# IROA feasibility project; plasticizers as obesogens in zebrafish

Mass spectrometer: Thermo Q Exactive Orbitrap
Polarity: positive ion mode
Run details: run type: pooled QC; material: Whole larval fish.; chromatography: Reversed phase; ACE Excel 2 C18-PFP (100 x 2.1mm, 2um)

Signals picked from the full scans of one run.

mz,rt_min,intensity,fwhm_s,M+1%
366.912,0.70,1.4e5,1,-
380.889,0.70,1.4e5,1,-
382.887,0.70,1.4e5,1,-
276.984,0.71,4.2e5,1,-
221.988,0.71,3.5e5,1,-
306.956,0.71,3.2e5,1,-
225.034,0.71,3.0e5,2,-
308.953,0.71,2.8e5,1,-
250.996,0.71,2.6e5,1,-
266.968,0.71,2.6e5,1,-
176.115,0.71,2.1e5,2,-
408.008,0.71,1.8e5,1,-
278.981,0.71,1.7e5,1,-
350.048,0.71,4.4e5,1,-
316.055,0.71,3.5e5,1,-
338.035,0.71,2.7e5,1,-
359.090,0.71,2.6e5,1,-
371.104,0.71,2.0e5,1,-
328.066,0.71,1.6e5,1,-
337.108,0.71,3.0e5,2,-
174.123,0.71,2.3e5,2,-
168.006,0.71,2.3e5,2,-
116.053,0.71,2.0e5,3,-
256.102,0.71,1.5e5,1,-
91.058,0.72,8.8e5,3,12
148.073,0.72,8.1e5,2,-
154.047,0.72,4.3e5,3,-
215.069,0.72,4.2e5,2,-
245.079,0.72,1.4e5,1,-
315.127,0.72,8.9e5,2,-
134.045,0.72,7.1e5,2,-
101.071,0.72,6.0e5,2,-
206.124,0.72,2.2e5,1,-
298.051,0.72,2.2e5,2,-
349.121,0.72,1.9e5,2,-
91.039,0.72,1.5e5,2,-
84.044,0.72,8.7e5,4,4
144.065,0.72,8.7e5,2,-
109.029,0.72,8.5e5,2,-
171.089,0.72,7.4e5,2,-
167.021,0.72,7.1e5,2,-
168.065,0.72,3.9e5,2,-
99.044,0.72,2.9e5,2,-
224.113,0.72,2.5e5,2,-
96.068,0.72,2.2e5,3,-
232.140,0.72,2.2e5,2,-
186.076,0.72,2.2e5,2,-
88.039,0.72,2.0e5,3,-
103.039,0.72,1.9e5,2,-
81.044,0.72,1.9e5,1,-
98.984,0.72,1.5e5,2,-
163.060,0.73,1.1e6,2,-
177.123,0.73,5.0e5,2,-
183.086,0.73,3.9e5,2,-
115.039,0.73,1.9e5,2,-
165.075,0.73,1.9e5,2,-
135.065,0.73,1.5e5,1,-
81.033,0.73,1.4e5,2,-
109.076,0.73,1.4e5,1,-
180.087,0.73,1.2e6,4,7
74.060,0.73,1.1e6,2,-
174.019,0.73,7.7e5,2,-
87.044,0.73,4.0e5,2,-
189.993,0.73,2.6e5,2,-
214.091,0.73,1.8e5,2,-
159.113,0.73,1.6e5,2,-
152.038,0.73,1.0e6,2,8
391.101,0.73,4.4e5,2,20
173.129,0.73,3.5e5,2,-
265.023,0.73,2.5e5,3,-
290.075,0.73,1.6e5,3,-
105.055,0.74,3.2e5,3,-
123.065,0.74,1.9e5,3,-
407.075,0.74,1.7e5,2,-
186.053,0.74,1.5e5,2,-
468.141,0.74,5.8e5,1,18
446.159,0.74,2.9e5,1,11
484.114,0.74,2.6e5,1,-
252.106,0.74,2.5e5,3,-
233.063,0.74,1.8e5,3,-
157.169,0.74,1.4e6,2,11
263.086,0.74,3.5e5,6,-
338.050,0.74,2.1e5,2,-
122.069,0.75,1.3e6,2,-
192.024,0.75,1.1e6,2,6
186.016,0.75,6.0e5,2,-
207.998,0.75,5.6e5,2,-
372.086,0.75,2.0e5,2,-
181.058,0.75,1.6e5,2,-
177.087,0.75,9.0e5,3,8
366.070,0.75,1.6e5,2,-
204.009,0.75,1.3e6,2,5
154.134,0.75,4.1e5,2,6
537.196,0.75,3.1e5,2,21
227.063,0.75,2.4e5,2,-
230.060,0.75,1.9e5,2,-
225.991,0.75,1.9e5,2,-
325.054,0.75,1.8e5,3,-
199.069,0.75,1.6e5,2,-
210.967,0.75,1.6e5,2,-
122.027,0.76,9.6e5,2,-
220.105,0.76,9.1e5,1,-
110.029,0.76,6.1e5,2,-
220.067,0.76,5.8e5,2,-
210.017,0.76,5.0e5,2,12
178.107,0.76,4.8e5,2,6
255.027,0.76,3.1e5,2,-
140.045,0.76,2.9e5,2,-
194.995,0.76,2.5e5,2,-
149.034,0.76,1.6e5,3,-
149.057,0.76,1.5e5,2,-
178.548,0.76,1.5e5,2,-
446.236,0.76,1.4e5,1,-
120.102,0.76,8.9e5,2,-
150.112,0.76,5.6e5,1,-
309.128,0.76,4.1e5,3,14
236.079,0.76,4.0e5,1,-
143.054,0.76,2.2e5,2,-
245.073,0.76,2.2e5,2,-
98.996,0.76,2.0e5,2,-
191.066,0.76,1.4e5,3,-
220.997,0.76,2.7e5,2,-
236.041,0.76,2.6e5,2,-
265.056,0.76,1.8e5,2,-
205.024,0.77,8.9e5,2,-
180.043,0.77,5.1e5,2,-
149.026,0.77,4.3e5,2,-
177.100,0.77,2.1e5,2,-
98.024,0.77,1.6e5,2,-
175.071,0.77,1.6e5,2,-
373.180,0.77,1.6e5,2,-
181.008,0.77,1.5e5,2,-
163.003,0.77,1.4e5,2,-
158.040,0.77,1.4e5,3,-
306.213,0.77,4.2e5,1,-
113.071,0.77,2.9e5,2,7
315.164,0.77,2.6e5,1,-
292.150,0.77,2.3e5,1,25
200.044,0.77,1.9e5,3,29
70.065,0.77,1.5e5,2,-
305.113,0.77,1.4e5,1,-
164.128,0.77,2.9e5,1,-
126.037,0.77,2.0e5,1,-
159.026,0.78,8.7e5,2,5
156.036,0.78,5.5e5,1,11
144.992,0.78,5.3e5,3,-
117.066,0.78,3.5e5,2,-
88.521,0.78,3.0e5,3,-
237.039,0.78,2.5e5,2,-
207.097,0.78,2.0e5,2,-
105.026,0.78,1.7e5,2,-
91.039,0.78,1.5e5,3,-
93.055,0.78,1.2e6,2,4
177.007,0.78,7.0e5,2,-
112.028,0.78,6.7e5,1,-
75.044,0.78,5.0e5,2,-
100.029,0.78,2.9e5,3,-
134.027,0.78,2.6e5,2,-
130.526,0.78,2.1e5,2,-
281.206,0.78,1.8e5,1,-
137.045,0.78,1.4e5,2,-
273.120,0.78,6.3e5,2,14
95.523,0.78,4.7e5,2,-
104.528,0.78,4.3e5,1,-
100.050,0.78,2.2e5,1,-
192.979,0.78,2.1e5,2,-
134.081,0.79,1.1e6,3,-
139.531,0.79,5.7e5,3,-
310.112,0.79,3.2e5,3,-
117.055,0.79,2.9e5,4,-
137.527,0.79,1.5e5,2,-
145.026,0.79,1.4e5,1,-
79.018,0.79,8.7e5,2,-
181.032,0.79,7.5e5,2,-
203.138,0.79,1.9e5,2,-
170.033,0.79,1.3e5,1,-
148.038,0.80,7.9e5,1,-
119.083,0.80,7.0e5,2,-
162.076,0.80,3.2e5,3,-
70.013,0.80,3.1e5,3,-
222.096,0.80,2.4e5,3,-
128.521,0.80,2.1e5,2,-
91.027,0.80,1.8e5,2,-
249.027,0.80,6.7e5,3,6
116.046,0.80,5.7e5,2,-
192.046,0.80,3.6e5,2,20
161.093,0.80,2.1e5,2,-
309.061,0.80,1.5e5,1,-
230.072,0.80,3.4e5,1,-
274.082,0.80,2.8e5,2,19
106.110,0.80,2.1e5,1,-
214.066,0.80,1.6e5,1,-
87.044,0.81,3.4e5,3,-
141.036,0.81,2.3e5,2,-
140.538,0.81,1.3e6,3,-
81.033,0.81,8.6e5,2,4
203.031,0.81,5.9e5,2,-
413.096,0.81,4.1e5,2,9
263.071,0.81,4.1e5,2,20
132.035,0.81,4.0e5,3,-
